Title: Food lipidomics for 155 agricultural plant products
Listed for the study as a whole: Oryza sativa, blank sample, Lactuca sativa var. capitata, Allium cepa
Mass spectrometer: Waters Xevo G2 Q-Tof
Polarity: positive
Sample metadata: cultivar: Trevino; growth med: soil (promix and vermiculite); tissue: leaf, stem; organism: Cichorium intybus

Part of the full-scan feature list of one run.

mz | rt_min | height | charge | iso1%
584.523 | 4.98 | 8.9e2 | - | -
816.570 | 4.98 | 7.6e2 | - | -
925.546 | 4.98 | 4.1e2 | - | -
585.429 | 4.98 | 3.1e2 | - | -
190.960 | 4.99 | 6.5e2 | - | -
713.493 | 4.99 | 3.4e2 | - | -
622.541 | 5.00 | 9.5e2 | - | -
763.605 | 5.00 | 9.5e2 | - | -
149.934 | 5.00 | 6.8e2 | - | -
170.130 | 5.00 | 6.7e2 | - | -
549.482 | 5.00 | 4.7e2 | - | -
826.618 | 5.00 | 3.4e2 | - | -
391.283 | 5.01 | 1.5e3 | - | -
598.435 | 5.01 | 7.1e2 | - | -
998.705 | 5.01 | 5.5e2 | - | -
481.494 | 5.01 | 4.6e2 | - | -
1016.744 | 5.01 | 3.9e2 | - | -
779.559 | 5.01 | 3.5e2 | - | -
911.517 | 5.02 | 1.4e3 | - | -
968.602 | 5.02 | 4.2e2 | - | -
904.600 | 5.02 | 3.2e2 | - | -
624.558 | 5.05 | 1.3e3 | - | -
904.564 | 5.05 | 1.1e3 | - | -
593.457 | 5.05 | 7.4e2 | - | -
842.601 | 5.05 | 6.1e2 | - | -
623.555 | 5.05 | 4.8e2 | - | -
716.499 | 5.05 | 4.5e2 | - | -
811.604 | 5.05 | 4.3e2 | - | -
798.603 | 5.05 | 3.7e2 | - | -
722.509 | 5.08 | 1.6e3 | - | -
783.576 | 5.08 | 1.3e3 | - | -
956.547 | 5.08 | 9.7e2 | - | -
802.642 | 5.08 | 9.3e2 | - | -
816.586 | 5.08 | 8.8e2 | - | -
639.573 | 5.08 | 8.2e2 | - | -
716.520 | 5.08 | 6.5e2 | - | -
715.519 | 5.08 | 5.1e2 | - | -
817.667 | 5.08 | 5.0e2 | - | -
967.596 | 5.08 | 3.5e2 | - | -
416.349 | 5.11 | 8.2e2 | - | -
